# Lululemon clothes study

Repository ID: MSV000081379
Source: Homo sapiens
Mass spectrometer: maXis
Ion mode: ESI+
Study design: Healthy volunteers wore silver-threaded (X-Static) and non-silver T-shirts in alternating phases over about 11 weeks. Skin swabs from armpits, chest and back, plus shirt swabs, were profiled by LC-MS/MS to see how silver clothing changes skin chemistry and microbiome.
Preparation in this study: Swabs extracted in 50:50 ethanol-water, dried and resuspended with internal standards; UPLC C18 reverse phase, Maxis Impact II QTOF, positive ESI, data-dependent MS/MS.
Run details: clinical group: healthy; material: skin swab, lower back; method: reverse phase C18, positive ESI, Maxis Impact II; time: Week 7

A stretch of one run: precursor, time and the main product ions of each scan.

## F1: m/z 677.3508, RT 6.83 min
tall: 677.3494
medium: 124.1178 239.0578 273.1491 414.1642 557.4092 597.4785 604.9837
short: 203.0395 227.1221 265.1060 343.1961 469.3113 530.2908 537.9631 558.3563 558.4080 567.9118 629.8729 649.9627 674.3181 675.3893

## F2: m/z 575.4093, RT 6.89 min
tall: 575.4047
medium: 226.9478 289.1655 294.1342 295.0571 311.0060 329.8005 385.1808 492.8524 540.8903 557.3726
short: 211.9487 291.2349 342.8638 388.3296 427.1931 512.7452 541.7428 569.8491

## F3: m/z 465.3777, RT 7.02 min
tall: 133.0844 465.3726
medium: 177.1060 195.1262 220.8521 221.1422 224.0599 239.1558 240.1422 254.1873 283.2171 284.1865 289.2751 307.2015 315.2926 341.0681 359.2483 404.3036 421.3434 447.2901 450.3235 463.7640

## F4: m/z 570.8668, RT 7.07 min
tall: 568.4097 570.8710
medium: 95.0857 97.1023 111.1150 117.0813 203.0262 221.1420 285.2791 287.1557 309.3243 368.9768 403.1917 410.3531 418.8522 432.1450 509.4435 509.5604 520.4838 559.3663 569.0492 569.3628

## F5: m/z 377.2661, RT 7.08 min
tall: 111.0813 120.0825 358.8862 362.8395 369.2174
medium: 260.8537 311.2006 353.8224 375.1841

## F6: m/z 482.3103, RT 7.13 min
tall: 482.3139
medium: 479.8097
short: 86.1035 98.9456 133.0847 134.0952 141.0105 213.1253 221.1361 254.1427 265.1779 331.1737 333.1991 377.1954 419.0428 437.2386 452.2608 462.1739 471.3224 472.3286 479.3029 480.5397

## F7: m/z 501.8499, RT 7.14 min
tall: 133.0872 135.1118 177.1095 185.0573 197.0127 210.9243 221.1183 230.8836 239.1446 243.1214 261.1301 327.2064 334.1959 334.8515 435.2296 477.2755 481.2701 483.4428 485.0599 493.8443 496.4817 499.3969

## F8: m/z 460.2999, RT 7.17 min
tall: 460.3014
medium: 89.0645 127.1494 177.1095 210.9274 250.9339 353.2082 457.7997
short: 89.0500 133.0848 151.0835 259.1261 310.8353 351.7052 375.1917 376.2068 419.1125 437.2473 440.3468 448.8246 458.2908 458.3609

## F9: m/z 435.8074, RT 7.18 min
tall: 89.0801 97.1002 109.1025 125.1309 133.0901 145.0931 203.1821 248.1090 293.1595 327.2139 329.2063 333.1921 373.2924 399.3297 421.2761 427.2732 428.2947 433.2671
medium: 89.0601 177.1132 197.2198 315.1653

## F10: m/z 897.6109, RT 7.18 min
tall: 897.6133
medium: 357.9021 581.8416 814.5280
short: 206.0935 473.3120 515.2623 551.2189 559.2855 583.3558 645.1758 688.7577 781.5521 842.4432 849.0630 876.0190 879.5768 881.7990 889.3372 891.0841 892.6602 895.0953

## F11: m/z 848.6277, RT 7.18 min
tall: 848.6243
medium: 96.0512 132.0759 133.0665 133.0837 133.1285 134.0838 175.0931 177.1060 221.1452 285.2753 305.8557 353.2119 373.2308 376.1296 377.0687 381.0779 398.1963 516.2618 626.7600 690.4416 834.5833

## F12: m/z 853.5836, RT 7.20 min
tall: 853.5838
short: 90.0563 265.2009 299.1879 395.0195 420.2181 461.8018 471.2346 524.8309 552.7675 576.1870 611.3505 625.4245 665.4291 721.5159 739.4118 782.5043 785.4429 811.5192 819.1447 849.9103 851.6355

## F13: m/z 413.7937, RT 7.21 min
tall: 89.0612 141.1667 189.0476 207.0524 232.1231 265.1619 307.1700 350.2613 353.2718 367.3370 411.2001
medium: 221.1392 233.0190 240.1529 269.1754 273.2751 331.2124 341.1123 369.2440 393.2085 412.1133

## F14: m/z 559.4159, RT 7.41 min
tall: 559.4202
short: 145.9871 195.0587 206.0682 207.1130 291.0533 321.1692 322.3194 322.8452 353.7705 391.1903 430.7802 440.7615 448.0537 462.4492 479.3108 483.3479 489.8141 551.9169 555.4924 555.8679

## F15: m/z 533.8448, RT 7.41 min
tall: 133.0873 417.7528 423.1511 533.8481
medium: 113.1289 125.1277 184.8872 207.8531 223.1521 264.2423 284.8052 349.1858 353.2314 367.2881 377.2153 391.8563 420.1292 448.8001 463.2376 530.8669 531.3470 531.3873

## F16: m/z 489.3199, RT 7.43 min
tall: 489.3205
medium: 206.0133 312.1812 422.9615
short: 89.0631 117.0919 133.0887 175.0982 177.1164 200.8609 221.2013 266.1638 289.0412 346.7553 349.8997 373.7039 443.2934 450.3866 463.2535 478.3281 487.2027 487.8139

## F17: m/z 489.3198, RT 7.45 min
tall: 489.3185
medium: 478.3294 487.3151
short: 85.1029 89.0543 127.1446 151.0930 171.0997 177.1031 188.1064 189.0526 210.1150 232.1286 251.0279 315.2257 337.2541 419.2297 424.0345 442.2827 465.2651 478.8229 487.8166

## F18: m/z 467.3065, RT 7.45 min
tall: 467.3073
medium: 89.0582 115.0748 134.0904 177.1106 464.2948
short: 90.0618 97.1019 117.0960 133.0730 133.0891 166.0937 210.1150 264.9409 283.2466 315.7340 351.2035 375.1985 435.2289 456.3094 456.8243 464.8056

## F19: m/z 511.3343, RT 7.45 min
tall: 193.1434 250.9017 256.2611 319.2932 402.8624 414.4321 429.8529 477.3618 493.4052 508.8754 509.3203 511.3288
medium: 177.1170 184.8864 220.0946 231.1951 301.2783 369.2317 448.3047 508.5520 509.3742 509.8327

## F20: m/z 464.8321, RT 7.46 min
tall: 89.0548 156.1902 383.3195 456.3179 464.8314
medium: 85.1011 89.0671 108.0729 133.0819 159.1082 161.0938 175.0926 177.1121 254.1550 256.2706 277.0867 283.1763 340.1962 352.2087 437.7544 455.3528 456.8413

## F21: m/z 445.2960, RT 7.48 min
tall: 445.2977
medium: 197.1080
short: 85.0976 89.0603 133.0803 134.0907 176.1039 183.0609 211.2660 213.1255 226.9459 243.0969 252.1184 311.2217 329.1864 375.1956 380.2853 434.3042 434.8023 435.3049 442.2588 442.7897

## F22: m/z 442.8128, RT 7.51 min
tall: 151.0969 174.1037 276.1534 306.1623 330.1927 361.3310 434.8023
medium: 194.0057 216.1306 329.1983 353.1559 423.1299 438.2224 441.2289 441.3003

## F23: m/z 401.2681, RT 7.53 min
tall: 401.2667
medium: 127.0415 183.0552 297.1759
short: 246.0521 296.3045 354.0766 382.4003 398.7523 399.2536 399.3093

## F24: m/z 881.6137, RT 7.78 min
tall: 881.6201
short: 325.1561 365.2592 374.8671 446.2750 488.3326 519.2472 527.3881 545.2496 547.3441 567.2864 695.1738 780.6659 837.5244 848.4698 860.6252 860.9524 875.9705 877.6207 878.6540 878.6745 879.7054

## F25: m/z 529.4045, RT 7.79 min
tall: 529.4097
medium: 239.1537 314.1086 446.7147 496.3261
short: 108.9048 162.8630 183.0390 184.8865 280.9156 294.9417 389.2259 390.8069 447.7023 449.3860 449.8201 469.2863 491.2988 524.7344 526.0307 527.7770

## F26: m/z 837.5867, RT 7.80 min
tall: 837.5877
short: 177.0294 243.1302 342.7721 352.2347 353.2895 446.7541 480.6609 482.7764 492.5702 617.0046 618.3310 645.4774 655.5698 694.5428 736.5532 736.7153 760.5864 779.5635 832.7522 835.4266 835.5187

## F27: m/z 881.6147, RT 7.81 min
tall: 881.6185
medium: 584.7449 631.3433 843.8054 878.6707
short: 302.2156 337.2310 393.4841 501.7350 513.4180 717.1180 735.6293 768.4825 807.8278 810.3996 828.9407 840.0956 868.8519 876.3759 877.6478 878.5999 879.1490

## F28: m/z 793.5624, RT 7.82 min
tall: 793.5615
short: 115.1132 117.0938 173.1520 174.1425 176.1323 177.1142 358.3344 370.1734 371.2278 389.2882 446.3080 493.7466 508.5517 626.8976 669.4401 673.4833 680.8239 746.6674 789.9006 790.6196 791.4125

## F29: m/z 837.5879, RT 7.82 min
tall: 837.5840
short: 216.1386 247.9765 312.0714 333.1220 342.7794 347.1773 561.6080 573.2634 575.5019 612.5753 649.4450 650.5366 671.5956 704.8835 717.5233 798.1047 800.0750 807.9297 833.6719 834.5864 836.0541

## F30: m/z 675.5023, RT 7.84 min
tall: 675.4978
medium: 284.8105 671.4803
short: 414.8616 483.3585 505.0861 581.4651 594.2458 598.4862 599.4965 612.7231 617.3310 659.1183 661.1394 671.9628 672.5350 673.3071 673.4238

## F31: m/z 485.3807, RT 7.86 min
tall: 485.3798
medium: 321.1296 336.9837 405.3563
short: 482.5334

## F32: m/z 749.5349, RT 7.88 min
tall: 749.5328
medium: 309.1350 588.6592 629.4158 630.4643
short: 181.1583 387.2297 415.2569 429.9287 453.3337 488.2414 499.2599 506.2973 566.5150 572.8129 629.4723 631.4409 656.7100 716.5130 745.5662 747.5142 747.6775

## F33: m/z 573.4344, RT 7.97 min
tall: 573.4319
short: 113.1348 117.0918 315.9962 319.9378 398.8197 404.9158 498.1911 526.9125 537.0035 552.6964 566.7884 570.3974 571.7870

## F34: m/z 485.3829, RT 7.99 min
tall: 485.3805
medium: 101.0966 115.1092 173.1537 175.1325 249.2080 272.2653 344.1053 360.9299 371.1982 380.9417 405.3613 441.7268 483.2548
short: 133.0848 271.1230 298.1485 404.7881 427.3060

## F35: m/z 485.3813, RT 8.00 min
tall: 485.3835
medium: 116.1094 134.0909 166.0173 173.1578 173.1880 231.1959 234.1760 332.1827 429.2890 467.8004 482.5204 483.3606
short: 352.7372 368.6784 377.2084 406.3730 468.3217 470.8506

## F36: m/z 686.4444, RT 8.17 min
tall: 686.4501
short: 131.0795 177.1115 183.0899 185.2276 188.1062 199.0918 234.1841 284.8171 351.0097 391.1843 411.2634 422.2399 446.7287 527.6617 601.4230 683.6691 683.9730 684.4603 684.4996

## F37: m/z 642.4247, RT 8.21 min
tall: 642.4252
short: 117.0917 133.0891 183.2140 221.1476 265.1646 279.1858 283.1562 303.8452 341.3322 342.7465 358.2630 464.2434 471.3244 529.3553 567.3240 577.4341 603.0168 617.9453 631.4238 639.8790 640.4086

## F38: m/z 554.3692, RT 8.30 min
tall: 554.3727
medium: 89.0593 133.0847 177.1104 210.9417 426.7708 441.8145 443.2682 463.7036 485.3846 549.2518 551.4897 551.6298 552.6245
short: 131.0730 172.8681 219.1004 283.1734 284.8111 286.2872 299.3604 350.1791

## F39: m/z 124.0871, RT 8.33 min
tall: 124.0856
short: 97.0374

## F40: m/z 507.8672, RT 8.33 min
tall: 97.1041 117.0661 125.1319 133.0826 161.1118 177.1137 210.1125 232.1382 255.2998 298.1726 373.2191 462.7137 471.8097 497.3565 499.3434 499.3577 499.3712 499.8546
medium: 184.8922 243.1185 377.1962 421.2392

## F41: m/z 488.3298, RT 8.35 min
tall: 488.3360
medium: 89.0632 163.1457 177.1150 210.1099 218.0850 237.1352 265.7852 351.7056 376.2188 477.8596 481.2481
short: 436.7066 444.3053 469.3867 481.9168

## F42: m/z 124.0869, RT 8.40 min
tall: 124.0879
medium: 105.9532

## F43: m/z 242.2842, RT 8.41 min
tall: 242.2878
medium: 184.8869 224.1435

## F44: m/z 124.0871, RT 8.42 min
tall: 124.0879
medium: 123.0905 123.9630

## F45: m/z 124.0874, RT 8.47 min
tall: 123.0924 124.0873
medium: 124.0296 124.1427

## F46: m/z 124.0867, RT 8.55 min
tall: 124.0865
medium: 123.0941
short: 123.9340 123.9631 124.0351 124.1158

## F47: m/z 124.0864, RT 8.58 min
tall: 124.0853
short: 123.0929 124.0354 124.0613

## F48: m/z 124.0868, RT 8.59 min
tall: 124.0871
medium: 123.0929
short: 123.9650 123.9827

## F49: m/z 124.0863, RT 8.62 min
tall: 124.0874
short: 123.0930 123.9629 124.0338 124.0516 124.1156

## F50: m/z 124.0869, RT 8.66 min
tall: 124.0876
medium: 123.0912
short: 124.0389 124.1163 124.1363

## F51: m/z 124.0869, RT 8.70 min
tall: 124.0867
short: 121.1606

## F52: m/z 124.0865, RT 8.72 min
tall: 124.0871
medium: 124.0266
short: 123.0820 123.0975 124.0538

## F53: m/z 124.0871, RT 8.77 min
tall: 124.0859
short: 123.0899 124.0338

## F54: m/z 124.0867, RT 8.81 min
tall: 124.0867
short: 96.4420

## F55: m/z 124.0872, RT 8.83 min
tall: 124.0868
short: 123.0909 124.0374 124.1293

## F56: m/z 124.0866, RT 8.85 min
tall: 124.0870
short: 83.0633

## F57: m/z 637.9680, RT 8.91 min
tall: 107.9696 173.1535 284.8111 311.2206 389.2773 637.9665
medium: 117.0962 174.1561 175.1245 193.1465 253.8698 284.7775 291.2155 331.7394 427.3058 487.3170 598.8047 629.4447 629.4847 635.1333 635.5600 635.6997

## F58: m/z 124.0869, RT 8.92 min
tall: 124.0865
medium: 123.0924
short: 123.0510 124.0316 124.1625

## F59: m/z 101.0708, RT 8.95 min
tall: 101.0709
medium: 101.0105

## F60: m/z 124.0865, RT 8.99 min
tall: 124.0854
medium: 123.0905
short: 123.9692 123.9958 124.0364
